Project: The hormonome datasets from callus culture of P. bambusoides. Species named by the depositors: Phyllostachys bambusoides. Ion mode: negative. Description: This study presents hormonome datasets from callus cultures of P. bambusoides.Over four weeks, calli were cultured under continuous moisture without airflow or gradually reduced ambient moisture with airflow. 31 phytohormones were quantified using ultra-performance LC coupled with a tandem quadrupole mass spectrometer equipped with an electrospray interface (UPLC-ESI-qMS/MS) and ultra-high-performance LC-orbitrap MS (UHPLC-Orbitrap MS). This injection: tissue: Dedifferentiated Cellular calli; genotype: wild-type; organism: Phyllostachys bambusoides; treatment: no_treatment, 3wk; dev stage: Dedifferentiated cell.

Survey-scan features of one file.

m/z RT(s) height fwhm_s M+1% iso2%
291.063 362 1.1e4 5 - -
291.135 364 3.2e4 6 - -
291.007 365 2.0e3 6 - -
291.091 368 2.9e5 9 - -
289.025 368 3.2e3 4 - -
291.145 371 6.6e4 5 - -
289.166 372 4.1e6 4 - -
291.181 372 3.2e5 5 - -
291.172 372 6.8e4 4 - -
290.988 374 1.9e3 11 - -
291.160 375 1.7e3 4 - -
290.988 377 1.9e3 10 - -
291.064 378 3.2e3 6 - -
291.099 379 1.5e4 10 - -
289.025 379 2.1e3 2 - -
291.164 380 7.9e3 3 - -
291.051 380 3.6e3 5 - -
289.076 381 3.0e4 6 - -
289.060 382 6.8e3 6 - -
291.181 383 1.3e5 6 - -
289.112 384 4.4e3 6 - -
289.120 385 3.2e4 5 - -
291.091 388 9.1e5 5 - -
289.130 391 2.1e5 7 - -
290.988 393 1.5e3 2 - -
289.104 394 3.2e3 4 - -
289.039 394 2.9e3 7 - -
289.179 395 5.8e3 18 - -
291.181 396 1.2e5 4 - -
291.108 396 4.1e4 16 - -
291.172 398 2.0e4 12 - -
289.166 398 1.1e6 24 - -
289.187 400 2.0e3 2 - -
289.104 401 2.1e3 4 - -
288.965 402 8.5e3 5 - -
289.084 403 1.3e4 7 - -
291.161 403 2.3e3 14 - -
290.961 403 1.7e3 3 - -
289.024 405 3.1e3 5 - -
291.181 406 1.3e5 6 - -
289.050 406 2.8e3 6 - -
291.196 408 2.2e3 4 - -
289.120 412 1.1e4 8 - -
291.096 414 9.5e5 5 - -
291.181 415 1.2e5 4 - -
289.183 415 7.8e3 5 - -
289.050 415 3.1e3 4 - -
291.128 416 4.3e3 4 - -
289.180 417 4.6e3 6 - -
289.223 417 1.6e3 2 - -
291.145 418 1.8e5 6 - -
289.012 420 7.5e3 17 - -
291.181 422 1.3e5 5 - -
289.076 423 2.4e5 6 - -
291.135 424 3.6e5 17 - -
289.092 426 3.4e5 5 - -
291.109 427 4.9e4 7 - -
289.031 428 2.3e3 4 - -
291.162 429 1.4e3 3 - -
291.091 432 1.1e5 8 - -
289.050 433 2.3e3 10 - -
291.145 434 3.0e5 5 - -
289.109 434 2.3e3 3 - -
291.171 436 4.1e4 5 - -
289.166 436 2.3e6 5 - -
291.099 437 2.9e4 6 - -
289.103 439 5.7e3 5 - -
289.068 439 5.2e3 4 - -
289.084 442 1.0e4 5 - -
289.121 443 1.6e4 4 - -
291.051 444 3.8e3 17 - -
289.062 444 2.2e4 23 - -
291.123 445 1.3e3 5 - -
290.988 447 1.8e3 7 - -
289.130 448 3.2e5 8 - -
136.991 451 3.0e3 3 - -
137.097 451 1.2e3 2 - -
137.052 452 5.1e3 4 - -
137.049 453 6.2e3 4 - -
141.056 453 1.9e4 9 - -
137.036 454 3.5e3 10 - -
141.092 454 1.4e4 7 - -
136.991 454 3.2e3 3 - -
136.863 455 4.9e2 3 - -
140.986 457 4.5e4 6 - -
137.004 457 3.3e3 9 - -
137.020 460 3.1e4 6 - -
141.019 461 1.9e4 71 - -
141.056 462 1.3e4 3 - -
136.991 465 3.4e3 3 - -
137.044 465 9.9e2 8 - -
137.097 466 1.3e3 9 - -
140.986 467 4.9e4 21 - -
141.017 467 4.5e4 71 - -
137.036 467 3.2e3 7 - -
141.031 468 4.1e3 27 - -
137.024 470 1.7e5 23 - -
137.020 472 2.0e3 2 - -
137.061 474 5.4e3 16 - -
140.994 474 5.5e2 4 - -
137.004 477 2.7e3 22 - -
136.991 477 3.1e3 3 - -
136.974 477 1.9e3 5 - -
141.043 478 1.4e3 3 - -
141.031 478 3.3e3 3 - -
141.050 482 7.0e5 7 - -
136.991 483 3.3e3 20 - -
137.024 487 1.8e5 24 - -
137.036 489 2.5e3 6 - -
141.092 491 1.5e4 17 - -
137.044 492 9.0e2 6 - -
140.986 493 5.4e4 12 - -
137.036 494 3.2e3 12 - -
137.097 496 2.1e3 8 - -
141.039 498 7.7e2 2 - -
141.056 502 2.8e4 8 - -
137.028 502 1.1e3 2 - -
137.044 502 9.8e2 4 - -
136.999 503 1.5e3 14 - -
141.002 504 3.5e3 6 - -
137.061 504 2.2e3 16 - -
137.036 505 3.2e3 5 - -
137.097 506 8.8e2 3 - -
136.991 506 3.0e3 11 - -
140.986 506 5.0e4 19 - -
137.049 509 1.4e3 5 - -
141.067 510 7.4e2 2 - -
137.052 510 1.1e3 5 - -
136.991 514 3.9e3 5 - -
141.056 514 9.7e3 12 - -
137.097 515 7.1e2 6 - -
141.092 517 1.6e4 7 - -
137.036 518 2.8e3 12 - -
136.991 521 3.0e3 4 - -
137.061 521 2.1e3 2 - -
347.162 524 2.9e5 3 - -
347.118 524 9.0e4 6 - -
347.172 529 1.0e6 5 - -
349.177 529 5.9e4 5 - -
349.114 529 1.3e4 11 - -
349.223 530 8.2e3 11 - -
349.070 531 3.8e3 4 - -
347.162 532 6.8e4 4 - -
347.089 533 3.0e5 4 - -
349.151 533 3.8e5 6 - -
349.105 536 1.2e4 17 - -
347.065 539 3.3e3 4 - -
349.014 540 5.0e3 4 - -
347.190 542 3.1e4 5 - -
347.125 542 5.2e4 6 - -
349.163 543 2.6e6 4 - -
347.098 544 5.2e3 10 - -
347.081 545 2.7e4 6 - -
349.177 547 9.2e3 8 - -
349.213 550 1.6e3 4 - -
347.162 550 5.9e4 5 - -
349.094 553 3.3e5 4 - -
349.187 553 9.6e4 17 - -
349.213 556 1.6e3 6 - -
346.961 556 3.4e3 7 - -
347.198 558 2.7e3 11 - -
347.145 560 4.9e3 5 - -
347.099 560 3.0e3 3 - -
349.141 564 2.5e4 6 - -
347.135 565 5.6e5 5 - -
346.995 567 8.4e4 48 - -
179.014 572 4.4e4 69 - -
179.108 573 1.8e3 33 - -
179.083 575 3.7e3 8 - -
174.049 576 1.3e3 19 - -
179.088 578 7.3e4 5 - -
173.995 578 7.8e2 4 - -
179.030 580 6.1e2 4 - -
179.119 583 1.4e4 5 - -
174.085 590 1.2e5 5 - -
179.046 592 2.8e3 12 - -
179.029 592 6.4e2 3 - -
174.122 593 9.1e3 6 - -
174.096 595 1.5e3 6 - -
178.958 596 1.4e3 7 - -
179.030 596 7.7e2 5 - -
178.978 599 4.2e4 84 - -
173.926 599 7.6e2 4 - -
179.056 600 5.4e3 66 - -
174.020 604 1.6e3 23 - -
179.035 605 1.4e5 8 - -
173.995 607 9.2e2 3 - -
179.048 607 3.3e4 6 - -
179.010 612 9.7e3 28 - -
179.002 613 3.1e3 5 - -
173.926 614 7.3e2 2 - -
179.108 614 1.3e3 9 - -
174.049 616 1.4e3 23 - -
179.119 617 1.6e4 6 - -
174.097 618 2.3e3 6 - -
173.995 623 9.0e2 3 - -
178.994 624 3.5e3 119 - -
174.122 624 6.3e3 8 - -
179.071 626 4.0e4 8 - -
174.020 628 1.4e3 2 - -
179.087 636 9.7e5 6 - -
174.085 638 6.0e4 6 - -
174.110 642 8.3e2 2 - -
174.056 644 8.7e3 8 - -
174.041 647 2.5e3 18 - -
174.077 647 9.3e2 7 - -
178.999 647 3.8e3 119 - -
179.084 648 7.1e2 3 - -
179.108 649 1.3e3 4 - -
173.995 651 1.2e3 3 - -
179.075 652 9.8e2 4 - -
178.943 652 7.7e2 3 - -
179.083 654 6.8e2 3 - -
178.957 657 6.4e2 3 - -
174.110 660 2.4e3 7 - -
179.071 661 4.5e5 7 - -
174.122 663 1.7e4 6 - -
179.108 664 1.4e3 4 - -
178.943 664 6.0e2 4 - -
173.926 668 9.8e2 6 - -
178.958 668 1.1e3 4 - -
174.049 669 1.3e3 15 - -
174.077 670 7.0e3 6 - -
174.122 673 2.2e4 11 - -
179.071 673 4.0e5 7 - -
179.108 675 1.8e3 11 - -
174.092 675 1.3e3 6 - -
173.926 682 1.1e3 3 - -
179.035 684 8.8e5 6 - -
174.049 684 1.3e3 10 - -
173.995 685 1.4e3 21 - -
179.045 685 3.7e3 5 - -
179.045 686 2.6e3 2 - -
173.926 687 6.8e2 2 - -
174.020 687 1.2e3 8 - -
179.046 688 2.1e3 3 - -
268.992 691 1.0e3 2 - -
263.140 692 1.3e3 3 - -
262.935 692 1.6e3 3 - -
263.112 694 1.2e4 8 - -
269.043 694 1.6e3 3 - -
269.006 696 1.0e3 2 - -
269.044 699 1.1e3 3 - -
263.092 700 8.8e4 6 - -
262.935 704 1.8e3 9 - -
269.123 704 3.0e3 9 - -
263.035 705 5.0e3 37 - -
268.992 706 1.4e3 3 - -
269.059 709 2.7e3 6 - -
263.140 710 1.8e3 15 - -
269.115 710 1.4e3 4 - -
269.249 710 1.3e3 8 - -
263.150 711 6.8e3 8 - -
269.067 711 2.7e3 13 - -
269.123 711 1.2e3 4 - -
269.044 714 2.0e3 7 - -
263.042 714 1.0e3 3 - -
263.068 717 1.5e3 4 - -
269.114 718 1.2e3 4 - -
269.006 718 1.1e3 3 - -
263.092 722 4.4e4 8 - -
269.166 724 1.2e4 5 - -
269.249 726 1.4e3 5 - -
263.069 726 2.3e3 16 - -
269.078 727 2.2e3 6 - -
269.094 728 4.2e3 3 - -
263.129 729 2.8e4 5 - -
263.112 731 9.4e3 6 - -
263.140 731 2.3e3 5 - -
263.041 731 1.2e3 6 - -
269.103 732 2.9e5 5 - -
269.249 734 6.9e2 2 - -
269.176 736 1.9e4 5 - -
262.992 737 7.1e2 2 - -
269.115 738 1.7e3 3 - -
269.123 739 4.6e3 4 - -
269.023 739 2.0e3 7 - -
269.059 740 3.0e3 5 - -
263.150 740 3.2e5 5 - -
269.093 743 1.6e4 4 - -
269.159 745 1.1e4 4 - -
262.935 745 2.0e3 2 - -
269.046 747 4.9e3 6 - -
269.124 747 2.0e3 5 - -
263.104 747 1.4e6 5 - -
268.980 748 1.3e3 4 - -
269.151 749 5.8e3 5 - -
263.035 750 2.3e3 5 - -
263.140 750 2.6e3 4 - -
263.057 752 3.0e3 7 - -
263.093 756 2.1e6 5 - -
263.141 758 3.8e3 2 - -
263.035 758 3.0e3 3 - -
269.139 760 1.8e5 5 - -
269.059 761 2.7e3 3 - -
262.976 763 1.8e3 10 - -
269.046 765 2.7e3 5 - -
269.150 767 8.8e3 10 - -
263.150 767 1.9e4 5 - -
269.249 769 7.0e2 3 - -
262.934 771 1.6e3 6 - -
269.068 772 2.3e3 7 - -
269.249 772 1.4e3 4 - -
263.129 772 6.2e4 5 - -
269.123 773 2.0e3 6 - -
269.176 775 3.4e4 6 - -
269.025 776 1.1e3 3 - -
263.187 777 9.5e2 2 - -
269.060 777 1.9e3 4 - -
262.934 777 1.2e3 2 - -
269.103 779 5.9e4 7 - -
263.176 783 1.6e3 5 - -
269.166 784 1.3e6 5 - -
262.934 785 1.4e3 4 - -
263.129 787 3.6e5 5 - -
269.175 787 2.8e4 7 - -
269.025 789 2.3e3 8 - -
263.041 790 4.1e3 6 - -
269.046 790 5.4e3 5 - -
269.115 790 1.5e3 4 - -
263.025 791 3.7e3 5 - -
269.139 792 1.9e5 8 - -
262.935 793 1.7e3 4 - -
269.067 794 2.2e3 4 - -
262.976 794 1.1e3 2 - -
269.124 795 6.5e3 6 - -
269.059 795 2.0e3 4 - -
269.088 796 1.3e4 86 - -
268.999 797 6.2e4 6 - -
262.976 799 1.6e3 4 - -
262.934 800 1.7e3 2 - -
263.176 802 1.6e3 4 - -
269.176 802 2.5e4 5 - -
262.935 804 2.0e3 7 - -
263.068 804 2.5e3 4 - -
269.115 805 3.0e3 6 - -
269.159 805 2.8e3 8 - -
263.041 806 1.5e3 3 - -
263.140 808 1.7e3 6 - -
269.006 809 1.3e3 2 - -
263.056 810 4.2e3 10 - -
268.999 812 2.7e4 6 - -
269.081 812 3.6e3 10 - -
263.041 815 1.4e3 2 - -
262.976 815 1.1e3 4 - -
269.176 818 2.4e4 6 - -
263.069 820 2.0e3 3 - -
262.935 821 1.7e3 10 - -
269.115 822 2.5e3 8 - -
263.035 822 2.2e3 14 - -
262.988 823 1.2e4 7 - -
269.094 825 2.5e3 3 - -
269.168 825 1.4e3 3 - -
263.069 825 1.2e3 8 - -
263.149 826 4.7e3 7 - -
268.999 827 1.6e3 4 - -
263.041 828 1.2e3 2 - -
269.067 828 2.0e3 8 - -
269.006 828 1.1e3 3 - -
269.082 832 6.1e4 5 - -
262.976 832 9.8e2 3 - -
269.176 833 2.5e4 10 - -
263.041 834 1.3e3 4 - -
269.115 836 2.0e3 10 - -
263.056 837 2.7e3 14 - -
263.035 839 2.0e3 5 - -
269.123 839 7.7e3 6 - -
269.059 840 2.5e3 5 - -
262.934 841 2.2e3 12 - -
263.068 842 1.2e3 5 - -
263.150 844 7.1e3 8 - -
263.140 844 2.4e3 8 - -
268.999 845 1.1e4 6 - -
269.006 845 1.5e3 3 - -
263.041 845 1.2e3 4 - -
263.068 847 1.3e3 2 - -
269.067 849 2.6e3 12 - -
263.086 850 1.3e3 5 - -
263.041 850 1.5e3 5 - -
263.056 851 2.1e3 17 - -
269.248 852 1.3e3 3 - -
263.035 853 2.0e3 14 - -
263.069 853 1.3e3 5 - -
269.082 853 9.4e2 2 - -
263.177 856 2.1e3 6 - -
269.176 857 2.5e5 6 - -
263.104 859 1.9e4 7 - -
263.150 859 2.6e3 15 - -
269.017 860 1.9e3 5 - -
263.041 861 1.5e3 10 - -
269.005 866 1.3e3 5 - -
263.006 866 2.5e4 5 - -
269.068 866 1.7e3 6 - -
263.140 867 3.3e3 5 - -
268.999 867 2.6e3 8 - -
263.068 868 1.3e3 3 - -
269.129 868 1.3e3 5 - -
269.123 869 1.2e3 4 - -
269.249 869 1.1e3 2 - -
262.935 869 2.3e3 8 - -
